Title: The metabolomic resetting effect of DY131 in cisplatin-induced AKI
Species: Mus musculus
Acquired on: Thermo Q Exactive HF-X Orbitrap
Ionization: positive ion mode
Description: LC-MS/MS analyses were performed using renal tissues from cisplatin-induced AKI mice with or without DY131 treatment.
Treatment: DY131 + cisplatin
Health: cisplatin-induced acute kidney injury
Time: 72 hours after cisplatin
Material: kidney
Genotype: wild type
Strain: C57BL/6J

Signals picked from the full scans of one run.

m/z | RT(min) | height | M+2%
240.1 | 9.48 | 8.1e3 | -
234.1 | 9.50 | 8.2e3 | -
236.1 | 9.51 | 6.6e4 | -
230.2 | 9.51 | 1.2e4 | -
277.1 | 9.51 | 6.6e3 | -
209.2 | 9.53 | 8.5e4 | -
237.2 | 9.53 | 7.3e4 | -
476.3 | 9.53 | 1.9e4 | -
229.2 | 9.53 | 1.0e4 | -
279.2 | 9.53 | 9.9e3 | -
402.1 | 9.53 | 9.6e3 | -
304.1 | 9.53 | 7.4e3 | -
375.1 | 9.55 | 1.5e4 | -
292.2 | 9.55 | 1.5e4 | -
215.1 | 9.55 | 9.6e3 | -
206.7 | 9.56 | 9.8e4 | -
179.1 | 9.56 | 1.6e4 | -
282.2 | 9.56 | 9.7e3 | -
195.1 | 9.58 | 2.5e4 | -
72.1 | 9.58 | 1.5e4 | -
261.1 | 9.58 | 1.4e4 | -
307.2 | 9.58 | 1.1e4 | -
105.1 | 9.60 | 1.7e4 | -
253.2 | 9.60 | 1.5e4 | -
380.9 | 9.60 | 1.0e4 | -
457.2 | 9.60 | 1.0e4 | -
324.2 | 9.60 | 8.7e3 | -
310.2 | 9.61 | 7.8e4 | -
187.1 | 9.61 | 3.5e4 | -
325.2 | 9.61 | 2.8e4 | -
412.2 | 9.61 | 2.0e4 | -
218.1 | 9.61 | 8.2e3 | -
264.2 | 9.61 | 8.1e3 | -
104.1 | 9.64 | 2.7e5 | -
178.1 | 9.64 | 1.8e4 | -
412.7 | 9.64 | 1.1e4 | -
537.2 | 9.64 | 7.2e3 | -
177.1 | 9.66 | 3.0e4 | -
195.1 | 9.66 | 2.6e4 | -
248.1 | 9.66 | 1.1e4 | -
252.2 | 9.68 | 4.2e4 | -
279.0 | 9.68 | 1.2e4 | -
260.2 | 9.68 | 1.0e4 | -
338.1 | 9.68 | 8.3e3 | -
210.2 | 9.69 | 2.1e4 | -
165.1 | 9.72 | 1.7e5 | -
225.2 | 9.72 | 8.0e4 | -
300.9 | 9.72 | 1.6e4 | -
276.1 | 9.72 | 8.3e3 | -
297.1 | 9.72 | 7.7e3 | -
252.2 | 9.74 | 4.0e4 | -
256.3 | 9.74 | 3.9e4 | -
72.1 | 9.74 | 1.2e4 | -
209.2 | 9.76 | 9.2e4 | -
310.2 | 9.76 | 7.6e4 | -
82.1 | 9.76 | 1.0e4 | -
216.1 | 9.76 | 8.3e3 | -
192.1 | 9.76 | 7.0e3 | -
399.1 | 9.77 | 1.1e4 | -
74.1 | 9.79 | 4.9e4 | -
200.1 | 9.80 | 4.9e4 | -
187.1 | 9.80 | 3.7e4 | -
430.2 | 9.80 | 2.3e4 | -
254.1 | 9.80 | 1.8e4 | -
214.1 | 9.80 | 1.1e4 | -
153.1 | 9.82 | 7.0e4 | -
195.1 | 9.82 | 2.8e4 | -
164.1 | 9.82 | 1.1e4 | -
311.2 | 9.84 | 1.8e4 | -
297.2 | 9.84 | 9.2e3 | -
446.1 | 9.84 | 7.9e3 | -
292.2 | 9.85 | 1.8e4 | -
501.2 | 9.85 | 8.6e3 | -
175.1 | 9.87 | 1.0e5 | -
325.2 | 9.87 | 3.3e4 | -
344.2 | 9.87 | 2.9e4 | -
145.1 | 9.87 | 1.5e4 | -
104.1 | 9.88 | 1.8e5 | -
225.2 | 9.88 | 8.5e4 | -
359.1 | 9.88 | 6.1e4 | -
151.1 | 9.88 | 2.9e4 | -
210.2 | 9.88 | 2.3e4 | -
278.1 | 9.88 | 1.7e4 | -
294.2 | 9.88 | 1.6e4 | -
212.2 | 9.90 | 6.9e4 | -
240.2 | 9.90 | 1.1e4 | -
75.1 | 9.90 | 6.9e3 | -
329.2 | 9.92 | 1.6e4 | -
251.2 | 9.92 | 1.2e4 | -
288.3 | 9.93 | 2.8e5 | -
281.0 | 9.93 | 4.9e4 | -
238.2 | 9.93 | 4.3e4 | -
198.0 | 9.93 | 3.9e4 | -
279.1 | 9.93 | 1.2e4 | -
264.2 | 9.93 | 1.1e4 | -
351.2 | 9.95 | 2.7e4 | -
250.2 | 9.95 | 1.6e4 | -
235.2 | 9.95 | 1.0e4 | -
194.2 | 9.96 | 2.0e5 | -
225.2 | 9.96 | 8.0e4 | -
211.1 | 9.96 | 2.3e4 | -
103.1 | 9.96 | 1.5e4 | -
204.1 | 9.96 | 1.2e4 | -
298.9 | 9.96 | 9.1e3 | -
684.2 | 9.96 | 7.2e3 | -
237.2 | 9.98 | 1.1e5 | -
328.2 | 9.98 | 7.7e4 | -
153.1 | 9.98 | 7.2e4 | -
149.1 | 9.98 | 3.8e4 | -
199.2 | 9.98 | 3.3e4 | -
242.2 | 9.98 | 3.1e4 | -
179.1 | 9.98 | 2.7e4 | -
235.9 | 9.98 | 2.4e4 | -
282.2 | 9.98 | 1.2e4 | -
220.1 | 9.98 | 8.8e3 | -
192.1 | 9.98 | 7.8e3 | -
298.2 | 9.98 | 6.4e3 | -
177.1 | 10.00 | 4.5e4 | -
219.2 | 10.00 | 1.1e4 | -
209.2 | 10.01 | 9.7e4 | -
220.9 | 10.01 | 2.9e4 | -
243.1 | 10.01 | 2.3e4 | -
134.1 | 10.01 | 2.1e4 | -
160.1 | 10.01 | 1.1e4 | -
260.2 | 10.01 | 9.4e3 | -
287.1 | 10.01 | 9.1e3 | -
233.2 | 10.01 | 7.9e3 | -
218.1 | 10.01 | 6.1e3 | -
181.0 | 10.03 | 1.6e5 | -
199.2 | 10.03 | 3.2e4 | -
233.9 | 10.03 | 2.9e4 | -
663.5 | 10.04 | 1.4e4 | -
292.2 | 10.04 | 1.1e4 | -
277.1 | 10.04 | 5.5e3 | -
83.1 | 10.06 | 3.1e5 | -
256.3 | 10.08 | 2.6e5 | -
457.2 | 10.08 | 7.5e3 | -
252.2 | 10.09 | 5.5e4 | -
191.2 | 10.09 | 5.2e4 | -
200.1 | 10.09 | 3.2e4 | -
242.2 | 10.09 | 2.0e4 | -
235.2 | 10.09 | 8.3e3 | -
177.1 | 10.11 | 6.0e4 | -
303.1 | 10.11 | 6.8e3 | -
246.1 | 10.11 | 4.7e3 | -
281.1 | 10.16 | 2.6e4 | -
330.1 | 10.16 | 1.1e4 | -
279.1 | 10.16 | 8.5e3 | -
260.2 | 10.16 | 4.6e3 | -
194.2 | 10.17 | 9.9e4 | -
140.1 | 10.17 | 4.3e4 | -
386.1 | 10.17 | 3.4e4 | -
315.1 | 10.17 | 1.7e4 | -
360.1 | 10.17 | 1.1e4 | -
72.1 | 10.17 | 9.1e3 | -
611.2 | 10.19 | 5.2e3 | -
225.2 | 10.21 | 5.5e4 | -
196.2 | 10.21 | 1.4e4 | -
279.2 | 10.21 | 8.4e3 | -
304.1 | 10.21 | 7.2e3 | -
432.2 | 10.21 | 6.7e3 | -
75.1 | 10.21 | 5.4e3 | -
323.2 | 10.22 | 1.2e4 | -
250.2 | 10.22 | 1.2e4 | -
402.1 | 10.22 | 1.1e4 | -
186.1 | 10.22 | 1.0e4 | -
192.1 | 10.22 | 7.5e3 | -
180.1 | 10.24 | 1.6e4 | -
230.2 | 10.24 | 7.7e3 | -
203.1 | 10.24 | 3.8e3 | -
103.1 | 10.27 | 1.1e4 | -
235.2 | 10.27 | 7.1e3 | -
298.2 | 10.27 | 5.7e3 | -
233.2 | 10.27 | 4.3e3 | -
183.1 | 10.29 | 9.9e3 | -
269.1 | 10.29 | 8.6e3 | -
685.2 | 10.29 | 4.8e3 | -
181.0 | 10.31 | 9.0e4 | -
161.1 | 10.31 | 9.4e3 | -
420.3 | 10.31 | 5.8e3 | -
303.1 | 10.31 | 5.5e3 | -
501.2 | 10.31 | 5.3e3 | -
251.2 | 10.32 | 7.5e3 | -
212.2 | 10.34 | 4.0e4 | -
244.9 | 10.34 | 5.7e3 | -
211.2 | 10.36 | 1.2e4 | -
308.2 | 10.36 | 1.1e4 | -
327.2 | 10.36 | 6.2e3 | -
248.1 | 10.36 | 4.4e3 | -
225.2 | 10.37 | 3.9e4 | -
173.1 | 10.37 | 1.6e4 | -
346.9 | 10.37 | 8.9e3 | -
435.2 | 10.37 | 5.7e3 | -
246.1 | 10.37 | 4.1e3 | -
265.1 | 10.39 | 2.9e4 | -
223.1 | 10.39 | 5.6e3 | -
611.2 | 10.39 | 5.4e3 | -
187.1 | 10.41 | 3.6e4 | -
758.2 | 10.41 | 5.5e3 | -
329.2 | 10.42 | 7.4e3 | -
287.1 | 10.44 | 6.6e3 | -
297.1 | 10.44 | 3.9e3 | -
200.1 | 10.46 | 2.0e4 | -
235.2 | 10.47 | 6.1e3 | -
76.1 | 10.49 | 4.0e3 | -
153.1 | 10.51 | 5.6e4 | -
81.0 | 10.51 | 9.3e3 | -
250.2 | 10.51 | 7.7e3 | -
329.2 | 10.51 | 6.3e3 | -
187.1 | 10.52 | 3.5e4 | -
225.2 | 10.52 | 3.5e4 | -
182.1 | 10.52 | 1.8e4 | -
161.1 | 10.52 | 9.6e3 | -
198.1 | 10.52 | 9.2e3 | -
898.8 | 10.52 | 6.4e3 | -
153.1 | 10.56 | 5.1e4 | -
311.2 | 10.56 | 6.9e3 | -
806.6 | 10.62 | 7.5e4 | 29
792.6 | 10.62 | 6.3e4 | -
782.6 | 10.62 | 4.6e4 | -
758.6 | 10.62 | 4.4e4 | -
496.3 | 10.62 | 2.5e4 | -
784.6 | 10.62 | 2.3e4 | -
760.6 | 10.62 | 2.2e4 | -
810.6 | 10.62 | 2.0e4 | -
786.6 | 10.62 | 1.8e4 | -
524.4 | 10.62 | 1.7e4 | -
818.6 | 10.62 | 1.2e4 | -
923.7 | 10.62 | 5.7e3 | -
363.0 | 10.64 | 5.4e3 | -
900.8 | 10.66 | 1.0e4 | -
907.8 | 10.66 | 5.7e3 | -
212.2 | 10.67 | 6.9e4 | -
310.2 | 10.67 | 4.3e4 | -
186.1 | 10.67 | 9.1e3 | -
685.2 | 10.67 | 5.5e3 | -
246.1 | 10.67 | 4.3e3 | -
140.1 | 10.69 | 8.5e4 | -
256.3 | 10.69 | 5.0e4 | -
80.0 | 10.69 | 2.9e4 | -
105.1 | 10.69 | 1.2e4 | -
686.2 | 10.69 | 6.0e3 | -
265.1 | 10.71 | 2.2e4 | -
201.1 | 10.71 | 4.6e3 | -
240.1 | 10.71 | 4.3e3 | -
902.8 | 10.74 | 2.5e4 | -
142.1 | 10.76 | 2.3e4 | -
199.2 | 10.77 | 3.5e4 | -
734.6 | 10.77 | 1.1e4 | -
385.3 | 10.77 | 8.5e3 | -
298.1 | 10.77 | 8.3e3 | -
877.8 | 10.77 | 7.6e3 | -
224.2 | 10.81 | 1.0e4 | -
265.1 | 10.84 | 2.1e4 | -
346.1 | 10.84 | 1.4e4 | -
208.2 | 10.86 | 1.8e5 | -
142.1 | 10.86 | 2.5e4 | -
324.1 | 10.86 | 9.6e3 | -
197.1 | 10.86 | 9.0e3 | -
214.1 | 10.86 | 5.9e3 | -
223.1 | 10.86 | 5.2e3 | -
269.1 | 10.89 | 7.8e3 | -
212.2 | 10.91 | 9.3e4 | -
170.1 | 10.91 | 3.5e4 | -
161.1 | 10.91 | 1.2e4 | -
265.1 | 10.92 | 1.8e4 | -
186.1 | 10.92 | 9.3e3 | -
203.0 | 10.92 | 6.0e3 | -
233.0 | 10.92 | 4.6e3 | -
296.3 | 10.92 | 4.5e3 | -
208.2 | 10.94 | 1.9e5 | -
95.0 | 10.94 | 4.5e4 | -
224.2 | 10.94 | 1.4e4 | -
310.2 | 10.97 | 5.2e4 | -
182.1 | 10.97 | 3.0e4 | -
167.1 | 10.99 | 4.8e4 | -
177.1 | 10.99 | 2.1e4 | -
136.9 | 10.99 | 1.7e4 | -
160.9 | 10.99 | 1.5e4 | -
206.1 | 10.99 | 1.3e4 | -
294.2 | 10.99 | 8.3e3 | -
233.9 | 10.99 | 6.9e3 | -
145.1 | 10.99 | 5.2e3 | -
104.1 | 11.00 | 3.0e5 | -
208.2 | 11.00 | 2.3e5 | -
194.2 | 11.00 | 1.1e5 | -
222.0 | 11.00 | 2.5e4 | -
166.1 | 11.00 | 2.0e4 | -
291.1 | 11.00 | 8.9e3 | -
538.2 | 11.00 | 7.8e3 | -
323.2 | 11.00 | 7.5e3 | -
175.1 | 11.00 | 6.9e3 | -
248.1 | 11.00 | 5.8e3 | -
415.2 | 11.03 | 6.9e3 | -
224.2 | 11.05 | 2.0e4 | -
239.1 | 11.05 | 1.8e4 | -
197.1 | 11.05 | 1.1e4 | -
211.1 | 11.05 | 9.7e3 | -
324.2 | 11.05 | 7.6e3 | -
347.1 | 11.05 | 5.6e3 | -
187.1 | 11.07 | 5.8e4 | -
182.1 | 11.07 | 3.1e4 | -
258.1 | 11.07 | 3.1e4 | -
236.1 | 11.07 | 2.6e4 | -
265.1 | 11.07 | 1.8e4 | -
200.1 | 11.07 | 1.5e4 | -
198.1 | 11.07 | 1.4e4 | -
137.0 | 11.08 | 2.1e5 | -
167.1 | 11.08 | 7.3e4 | -
256.3 | 11.08 | 5.8e4 | -
108.0 | 11.08 | 4.9e4 | -
95.1 | 11.08 | 4.8e4 | -
108.1 | 11.08 | 4.8e4 | -
289.3 | 11.08 | 3.5e4 | -
172.1 | 11.08 | 3.0e4 | -
260.2 | 11.08 | 8.9e3 | -
214.1 | 11.08 | 8.7e3 | -
703.6 | 11.08 | 8.0e3 | -
224.2 | 11.10 | 2.1e4 | -
72.1 | 11.10 | 5.9e3 | -
812.5 | 11.11 | 8.6e3 | -
246.1 | 11.11 | 5.5e3 | -
254.1 | 11.13 | 8.0e3 | -
330.1 | 11.13 | 5.6e3 | -
179.1 | 11.14 | 1.7e4 | -
496.3 | 11.14 | 1.4e4 | -
265.1 | 11.14 | 1.0e4 | -
216.1 | 11.14 | 7.3e3 | -
186.1 | 11.16 | 7.1e3 | -
113.1 | 11.19 | 5.6e4 | -
265.1 | 11.19 | 1.5e4 | -
338.1 | 11.19 | 1.3e4 | -
233.9 | 11.19 | 7.0e3 | -
137.0 | 11.21 | 2.5e5 | -
408.2 | 11.21 | 1.5e4 | -
381.2 | 11.21 | 8.0e3 | -
612.2 | 11.21 | 6.0e3 | -
194.2 | 11.22 | 1.1e5 | -
167.2 | 11.22 | 7.2e4 | -
241.1 | 11.22 | 1.3e4 | -
417.2 | 11.22 | 7.5e3 | -
323.2 | 11.22 | 5.8e3 | -
309.2 | 11.22 | 5.1e3 | -
213.2 | 11.24 | 1.8e4 | -
142.1 | 11.26 | 9.4e4 | -
182.1 | 11.26 | 3.7e4 | -
179.1 | 11.26 | 2.1e4 | -
177.1 | 11.26 | 1.7e4 | -
198.1 | 11.26 | 1.3e4 | -
197.1 | 11.26 | 1.1e4 | -
304.1 | 11.26 | 8.9e3 | -
223.1 | 11.26 | 7.5e3 | -
208.2 | 11.27 | 2.0e5 | -
95.1 | 11.27 | 4.7e4 | -
328.2 | 11.27 | 3.2e4 | -
231.0 | 11.27 | 1.4e4 | -
294.2 | 11.27 | 9.4e3 | -
808.6 | 11.27 | 9.0e3 | -
284.1 | 11.27 | 7.1e3 | -
298.2 | 11.27 | 6.2e3 | -
166.1 | 11.29 | 2.9e4 | -
184.1 | 11.29 | 1.3e4 | -
265.1 | 11.29 | 9.9e3 | -
282.2 | 11.29 | 7.5e3 | -
185.1 | 11.30 | 3.0e4 | -
203.0 | 11.32 | 8.6e3 | -
208.2 | 11.33 | 2.1e5 | -
288.3 | 11.33 | 2.0e5 | -
194.2 | 11.33 | 1.3e5 | -
124.1 | 11.33 | 7.4e4 | -
85.1 | 11.33 | 3.5e4 | -
224.2 | 11.33 | 2.2e4 | -
432.2 | 11.33 | 9.2e3 | -
256.3 | 11.37 | 6.6e4 | -
325.2 | 11.37 | 1.3e4 | -
784.6 | 11.37 | 1.1e4 | -
265.0 | 11.37 | 9.9e3 | -
810.6 | 11.37 | 8.7e3 | -
768.6 | 11.37 | 8.7e3 | -
766.5 | 11.37 | 7.4e3 | -
268.1 | 11.38 | 3.9e4 | -
758.6 | 11.38 | 2.2e4 | -
196.1 | 11.38 | 8.4e3 | -
226.2 | 11.40 | 1.2e5 | -
182.1 | 11.40 | 3.3e4 | -
229.1 | 11.40 | 1.2e4 | -
786.6 | 11.40 | 1.2e4 | -
246.1 | 11.40 | 6.2e3 | -
439.2 | 11.40 | 5.4e3 | -
137.0 | 11.41 | 2.6e5 | -
95.1 | 11.41 | 4.6e4 | -
808.6 | 11.41 | 1.4e4 | -
264.1 | 11.41 | 6.0e3 | -
211.0 | 11.45 | 1.5e4 | -
214.1 | 11.45 | 8.6e3 | -
223.1 | 11.45 | 7.4e3 | -
85.1 | 11.46 | 3.0e4 | -
524.4 | 11.46 | 9.3e3 | -
220.1 | 11.46 | 7.6e3 | -
179.1 | 11.48 | 2.7e4 | -
